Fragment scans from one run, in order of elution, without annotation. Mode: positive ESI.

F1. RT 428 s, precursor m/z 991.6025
- 507.2911 (100)
- 475.2660 (24)
- 508.2943 (21)
- 355.1345 (9)
- 476.2696 (6)
- 509.2889 (5)
- 342.2100 (4)
- 341.2072 (4)
- 157.0501 (4)
- 409.1553 (4)
- 407.2049 (4)
- 477.2715 (4)
- 991.6041 (3)
- 222.0880 (3)
- 523.2740 (3)
- 226.1193 (3)
- 431.7426 (3)
- 418.2314 (3)
- 507.3868 (3)
- 453.3291 (2)
- 165.1243 (2)
- 857.4512 (2)

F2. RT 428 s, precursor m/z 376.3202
- 376.3189 (100)
- 248.1712 (7)
- 374.2124 (6)
- 374.2187 (6)
- 123.0631 (5)
- 311.2503 (5)
- 292.0650 (5)
- 284.1530 (4)
- 195.1120 (4)
- 232.1448 (4)
- 321.1614 (4)
- 161.0650 (4)
- 177.1439 (4)
- 347.1710 (4)
- 196.0639 (4)
- 241.0441 (4)
- 357.2637 (4)
- 100.0772 (4)
- 209.1280 (4)
- 243.2121 (4)
- 222.1889 (4)
- 251.1601 (4)

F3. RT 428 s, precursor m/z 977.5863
- 493.2764 (100)
- 494.2776 (33)
- 507.2927 (27)
- 461.2496 (21)
- 341.2069 (18)
- 508.2873 (12)
- 491.2338 (11)
- 497.2844 (9)
- 462.2432 (9)
- 507.3434 (9)
- 475.2626 (7)
- 370.2093 (7)
- 498.2917 (7)
- 342.2189 (6)
- 495.2899 (6)
- 461.3314 (6)
- 369.2022 (5)
- 418.2843 (5)
- 171.8723 (5)
- 399.8842 (5)
- 496.1604 (5)
- 775.6898 (5)

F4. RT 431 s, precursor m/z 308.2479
- 308.2459 (100)
- 306.2135 (27)
- 253.1859 (25)
- 274.7438 (24)
- 278.1357 (24)
- 212.2102 (23)
- 191.1206 (21)
- 201.1208 (20)
- 203.1327 (20)
- 293.2462 (20)
- 305.1020 (20)
- 170.0142 (19)
- 305.2029 (19)
- 149.1343 (19)
- 290.2681 (19)
- 197.1382 (18)
- 291.1742 (18)
- 211.1957 (18)
- 190.1121 (17)
- 281.1543 (17)
- 109.1005 (17)
- 166.1334 (17)

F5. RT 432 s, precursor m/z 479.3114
- 479.3082 (100)
- 477.3161 (14)
- 221.1910 (8)
- 348.2250 (7)
- 476.2507 (7)
- 349.2318 (6)
- 477.2509 (6)
- 210.1392 (5)
- 148.1221 (5)
- 179.9415 (4)
- 111.0781 (4)
- 471.2931 (4)
- 388.6876 (4)
- 430.2545 (4)
- 145.1027 (4)
- 476.3287 (4)
- 199.0458 (4)
- 221.0685 (4)
- 139.0064 (4)
- 167.0916 (4)
- 375.2291 (4)
- 109.0963 (4)

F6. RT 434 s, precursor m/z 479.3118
- 479.3087 (100)
- 477.3143 (19)
- 476.2665 (17)
- 477.2790 (10)
- 221.1901 (9)
- 348.2320 (9)
- 123.0850 (7)
- 243.1621 (7)
- 116.0581 (7)
- 349.2020 (7)
- 375.1250 (7)
- 157.0336 (7)
- 164.0720 (7)
- 415.0822 (6)
- 395.2405 (6)
- 170.0322 (6)
- 239.1471 (6)
- 392.3217 (6)
- 209.0845 (6)
- 221.1108 (6)
- 241.7674 (6)
- 351.2320 (6)

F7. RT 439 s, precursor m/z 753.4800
- 753.4750 (100)
- 626.3734 (27)
- 627.3854 (13)
- 234.1103 (5)
- 628.3766 (4)
- 288.1473 (3)
- 402.2667 (3)
- 751.5063 (3)
- 751.4365 (2)
- 639.4064 (2)
- 508.2955 (2)
- 685.8862 (2)
- 425.2178 (2)
- 670.5849 (2)
- 507.2712 (2)
- 180.0854 (2)
- 245.1490 (2)
- 219.1105 (2)
- 361.2081 (2)
- 649.3740 (2)
- 695.4059 (2)
- 732.5052 (2)

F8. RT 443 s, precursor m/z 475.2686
- 475.2648 (100)
- 317.2075 (70)
- 347.2206 (53)
- 341.2082 (36)
- 349.2361 (35)
- 315.1982 (32)
- 221.1884 (29)
- 318.2190 (23)
- 342.2132 (21)
- 350.2402 (20)
- 348.2263 (19)
- 167.0672 (18)
- 125.0571 (18)
- 109.1026 (16)
- 169.0941 (16)
- 157.0447 (15)
- 92.0609 (14)
- 147.0923 (13)
- 241.1242 (12)
- 314.6986 (12)
- 243.1529 (12)
- 316.2063 (11)

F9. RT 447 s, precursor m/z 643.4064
- 341.1772 (100)
- 342.1791 (18)
- 359.1873 (16)
- 277.1777 (8)
- 347.1855 (7)
- 326.1997 (6)
- 273.1396 (6)
- 196.1197 (5)
- 261.0819 (5)
- 262.1742 (5)
- 499.3666 (5)
- 311.2624 (4)
- 482.8094 (4)
- 607.3546 (4)
- 640.9758 (4)
- 252.0884 (4)
- 227.1501 (4)
- 189.1968 (4)
- 112.9700 (4)
- 360.1868 (4)
- 340.8191 (4)
- 402.2560 (4)

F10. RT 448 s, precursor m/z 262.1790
- 262.1791 (100)
- 118.0685 (26)
- 156.1364 (13)
- 190.9724 (13)
- 93.0721 (12)
- 181.9955 (12)
- 199.1052 (12)
- 176.0576 (11)
- 173.1848 (11)
- 183.9312 (11)
- 179.0352 (11)
- 260.2889 (11)
- 95.0876 (10)
- 97.0481 (10)
- 219.0170 (10)
- 241.1710 (10)
- 155.0028 (10)
- 202.0311 (10)
- 219.1058 (10)
- 248.1695 (10)
- 111.0972 (9)
- 124.0101 (9)

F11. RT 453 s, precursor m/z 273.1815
- 230.2186 (100)
- 273.1794 (80)
- 248.2295 (32)
- 229.2185 (27)
- 212.2138 (16)
- 211.2056 (14)
- 103.0752 (14)
- 231.2207 (13)
- 121.0949 (10)
- 230.0629 (10)
- 123.1139 (9)
- 253.2746 (9)
- 117.0983 (9)
- 268.1592 (9)
- 193.9099 (9)
- 110.1049 (8)
- 136.1191 (8)
- 215.1371 (8)
- 114.0323 (8)
- 149.1149 (8)
- 257.1059 (8)
- 140.1069 (8)

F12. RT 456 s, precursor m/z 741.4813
- 374.3032 (100)
- 741.4792 (51)
- 375.3072 (28)
- 628.3941 (21)
- 629.3907 (10)
- 262.1783 (5)
- 392.3101 (4)
- 234.1083 (4)
- 376.3123 (3)
- 630.4035 (3)
- 432.2742 (2)
- 614.3788 (2)
- 291.1814 (2)
- 290.1785 (2)
- 347.1906 (2)
- 518.2623 (2)
- 531.3430 (2)
- 532.3327 (2)
- 561.3480 (2)
- 641.5001 (2)
- 316.0988 (2)
- 373.1660 (2)

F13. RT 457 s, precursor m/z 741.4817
- 741.4772 (100)
- 374.3025 (45)
- 628.3898 (17)
- 375.3048 (10)
- 629.3937 (7)
- 630.4021 (4)
- 392.3112 (4)
- 614.3789 (2)
- 376.3106 (2)
- 399.2527 (2)
- 262.1779 (2)
- 234.1085 (2)
- 615.3828 (1)
- 739.4086 (1)
- 290.1724 (1)
- 374.3572 (1)
- 721.5189 (1)
- 366.2084 (1)
- 347.1971 (1)
- 739.4794 (1)
- 374.9329 (1)
- 393.3128 (1)

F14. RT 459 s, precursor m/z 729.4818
- 729.4748 (100)
- 616.3911 (45)
- 374.2996 (39)
- 375.3015 (16)
- 617.3858 (13)
- 234.1076 (9)
- 376.3307 (7)
- 211.2041 (6)
- 365.2071 (6)
- 618.4031 (6)
- 727.4506 (6)
- 257.0993 (6)
- 245.1337 (6)
- 377.2288 (6)
- 313.0834 (6)
- 374.1358 (6)
- 292.1971 (6)
- 301.0340 (6)
- 598.2252 (5)
- 225.0189 (5)
- 270.2948 (5)
- 291.1876 (5)

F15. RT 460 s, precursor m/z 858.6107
- 507.2933 (100)
- 374.2988 (73)
- 475.2619 (39)
- 341.2062 (36)
- 508.2895 (32)
- 509.3065 (25)
- 375.3001 (20)
- 476.2682 (17)
- 342.2138 (15)
- 855.4950 (10)
- 854.7243 (9)
- 274.2259 (9)
- 157.0411 (9)
- 220.9619 (8)
- 269.0789 (8)
- 846.5027 (8)
- 373.1884 (8)
- 344.2543 (8)
- 418.4261 (8)
- 436.0619 (8)
- 183.0383 (7)
- 343.2210 (7)

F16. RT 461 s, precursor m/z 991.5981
- 507.2903 (100)
- 508.2994 (26)
- 475.2644 (16)
- 341.2101 (10)
- 509.2996 (8)
- 342.2103 (7)
- 157.0511 (7)
- 476.2747 (7)
- 508.2337 (5)
- 500.7368 (4)
- 355.7564 (4)
- 228.1692 (4)
- 268.0907 (4)
- 443.1774 (4)
- 512.2395 (4)
- 158.0504 (4)
- 335.2044 (4)
- 474.1667 (4)
- 845.5094 (4)
- 991.5903 (4)
- 887.2419 (4)
- 441.1935 (3)

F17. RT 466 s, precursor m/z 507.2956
- 507.2917 (100)
- 475.2698 (36)
- 505.3321 (13)
- 504.2870 (12)
- 341.2068 (11)
- 476.2765 (10)
- 505.2982 (7)
- 157.0487 (7)
- 277.2143 (5)
- 440.9981 (5)
- 199.0098 (5)
- 373.7818 (5)
- 199.9431 (4)
- 458.2035 (4)
- 458.2844 (4)
- 171.0100 (4)
- 229.0685 (4)
- 341.2779 (4)
- 180.0888 (4)
- 270.1483 (4)
- 342.2125 (4)
- 363.1457 (4)

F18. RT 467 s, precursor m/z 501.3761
- 501.3723 (100)
- 273.1779 (28)
- 499.3389 (12)
- 499.3780 (12)
- 227.1024 (10)
- 218.8699 (9)
- 341.2080 (9)
- 205.0297 (9)
- 405.6888 (9)
- 142.0742 (9)
- 173.1352 (8)
- 253.1199 (8)
- 285.1743 (8)
- 159.1186 (8)
- 274.1847 (8)
- 279.1364 (8)
- 387.2577 (8)
- 461.7293 (8)
- 200.9548 (8)
- 215.1404 (8)
- 221.1372 (8)
- 227.0634 (8)

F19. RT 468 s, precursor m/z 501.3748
- 501.3756 (100)
- 273.1811 (36)
- 499.3430 (16)
- 226.9527 (14)
- 304.1489 (12)
- 496.1000 (10)
- 335.1865 (10)
- 297.1640 (8)
- 352.8047 (8)
- 396.6867 (8)
- 434.2151 (8)
- 467.3012 (8)
- 137.1030 (8)
- 169.0865 (8)
- 196.0472 (8)
- 398.6911 (8)
- 432.2638 (8)
- 412.7422 (8)
- 156.1348 (7)
- 175.0758 (7)
- 387.2023 (7)
- 425.3192 (7)

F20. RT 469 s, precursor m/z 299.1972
- 299.1950 (100)
- 237.2208 (14)
- 238.2225 (7)
- 185.1568 (6)
- 220.2197 (6)
- 219.2061 (6)
- 256.2328 (5)
- 137.1332 (4)
- 177.1562 (4)
- 107.9001 (4)
- 140.1093 (4)
- 231.0814 (4)
- 151.1463 (4)
- 195.2063 (4)
- 243.1281 (4)
- 172.1515 (4)
- 239.1041 (4)
- 248.1612 (4)
- 230.7820 (4)
- 279.2373 (4)
- 111.0796 (4)
- 171.1308 (4)

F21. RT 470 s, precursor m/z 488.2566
- 488.2528 (100)
- 473.4388 (8)
- 472.9280 (7)
- 308.1447 (7)
- 343.7045 (7)
- 299.1999 (7)
- 212.0710 (6)
- 214.0815 (6)
- 371.2725 (6)
- 373.1541 (5)
- 271.1563 (5)
- 137.0586 (5)
- 357.1543 (5)
- 107.0871 (5)
- 178.1253 (5)
- 199.1189 (5)
- 468.2692 (5)
- 270.2459 (5)
- 227.0149 (5)
- 359.2601 (5)
- 371.7482 (5)
- 404.9626 (5)

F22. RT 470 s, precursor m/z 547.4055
- 311.1878 (100)
- 293.1793 (77)
- 329.2007 (35)
- 312.1907 (33)
- 547.3994 (28)
- 545.3799 (12)
- 545.3973 (11)
- 294.1801 (8)
- 544.3210 (6)
- 241.1706 (5)
- 313.1789 (5)
- 233.0978 (5)
- 180.7782 (5)
- 416.6857 (5)
- 274.2096 (4)
- 314.1975 (4)
- 205.0805 (4)
- 352.1915 (4)
- 486.3534 (4)
- 219.1551 (4)
- 385.2618 (4)
- 411.2108 (4)

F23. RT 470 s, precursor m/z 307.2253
- 307.2227 (100)
- 305.2152 (8)
- 115.0483 (8)
- 291.2671 (7)
- 124.8491 (7)
- 216.0986 (7)
- 217.1854 (7)
- 189.1501 (7)
- 239.0611 (7)
- 305.1625 (6)
- 143.0078 (6)
- 284.9283 (6)
- 247.1355 (6)
- 259.2389 (6)
- 295.1204 (6)
- 196.1362 (6)
- 50.0418 (6)
- 273.2546 (6)
- 288.1594 (6)
- 221.1180 (6)
- 287.1193 (6)
- 163.1479 (5)

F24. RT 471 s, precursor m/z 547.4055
- 293.1775 (100)
- 311.1885 (90)
- 329.2011 (79)
- 545.4053 (41)
- 547.4016 (37)
- 294.1798 (29)
- 312.1924 (29)
- 330.1972 (9)
- 339.2214 (9)
- 376.2583 (9)
- 225.0909 (9)
- 208.0299 (8)
- 129.8919 (8)
- 518.5750 (8)
- 228.9986 (8)
- 185.0475 (8)
- 297.1658 (8)
- 416.1864 (8)
- 223.1363 (7)
- 370.1882 (7)
- 275.1433 (7)
- 327.0737 (7)

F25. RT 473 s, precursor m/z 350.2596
- 350.2571 (100)
- 249.1473 (29)
- 335.2996 (22)
- 313.2717 (17)
- 223.1289 (14)
- 313.2057 (13)
- 131.0028 (11)
- 239.2377 (11)
- 295.1978 (11)
- 149.0930 (10)
- 226.2256 (9)
- 250.1456 (9)
- 329.1581 (9)
- 312.2236 (8)
- 251.1632 (7)
- 305.1298 (7)
- 312.7387 (7)
- 187.1489 (7)
- 211.1705 (7)
- 238.0773 (7)
- 314.1981 (7)
- 315.2214 (7)

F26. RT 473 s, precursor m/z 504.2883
- 504.2820 (100)
- 350.2577 (14)
- 501.3368 (10)
- 475.2636 (9)
- 350.7596 (8)
- 501.3626 (7)
- 444.2726 (7)
- 333.2395 (6)
- 285.1366 (6)
- 221.1870 (5)
- 479.3469 (5)
- 221.1219 (5)
- 401.7447 (5)
- 136.0608 (5)
- 394.2283 (5)
- 185.1232 (5)
- 342.2637 (5)
- 351.7695 (5)
- 210.1829 (5)
- 274.1832 (4)
- 292.2076 (4)
- 154.1286 (4)

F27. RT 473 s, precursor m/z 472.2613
- 472.2545 (100)
- 432.2126 (15)
- 470.3232 (12)
- 436.2816 (11)
- 292.2041 (9)
- 247.0478 (8)
- 431.2212 (8)
- 145.0668 (8)
- 361.1639 (8)
- 211.1329 (8)
- 273.1328 (7)
- 350.7474 (7)
- 363.1903 (7)
- 140.9634 (7)
- 156.9763 (7)
- 391.2975 (7)
- 342.7715 (7)
- 139.9962 (7)
- 358.1819 (7)
- 359.1280 (7)
- 469.2861 (7)
- 470.3560 (7)

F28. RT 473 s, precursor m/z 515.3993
- 350.2592 (100)
- 350.7552 (42)
- 351.2563 (38)
- 515.3929 (27)
- 313.2697 (17)
- 223.0473 (17)
- 387.2327 (17)
- 444.7962 (12)
- 352.2593 (12)
- 171.1423 (12)
- 294.1330 (12)
- 188.7807 (12)
- 194.1344 (11)
- 274.7239 (11)
- 179.0881 (11)
- 252.1481 (11)
- 232.1415 (11)
- 353.1483 (11)
- 239.2365 (10)
- 359.2600 (10)
- 389.1783 (10)
- 368.2069 (10)

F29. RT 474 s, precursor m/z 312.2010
- 312.1981 (100)
- 126.0373 (8)
- 180.1793 (8)
- 293.1745 (7)
- 133.0308 (6)
- 158.0026 (4)
- 310.1947 (4)
- 155.8533 (4)
- 147.1186 (4)
- 107.0889 (4)
- 196.1135 (4)
- 134.0343 (4)
- 127.0400 (4)
- 215.1453 (4)
- 177.0109 (4)
- 178.1514 (4)
- 297.1852 (4)
- 183.1320 (4)
- 110.9688 (3)
- 130.0616 (3)
- 107.9660 (3)
- 175.1463 (3)

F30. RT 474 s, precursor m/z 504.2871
- 504.2850 (100)
- 350.2535 (44)
- 501.3727 (22)
- 444.2697 (20)
- 502.3687 (12)
- 261.1229 (12)
- 282.1125 (12)
- 239.2236 (10)
- 293.1910 (10)
- 501.2747 (10)
- 312.1750 (10)
- 359.7611 (10)
- 317.1744 (10)
- 222.9661 (9)
- 127.0355 (9)
- 350.7444 (9)
- 502.5367 (9)
- 157.1057 (9)
- 335.1198 (9)
- 232.1683 (8)
- 357.2362 (8)
- 397.2128 (8)

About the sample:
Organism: Cyanobacteria
Acquired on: maXis
Preparation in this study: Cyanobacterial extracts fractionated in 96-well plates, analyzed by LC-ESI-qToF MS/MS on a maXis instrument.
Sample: method: LC-ESI-qToF MS/MS, maXis
Data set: Cyanobacteria
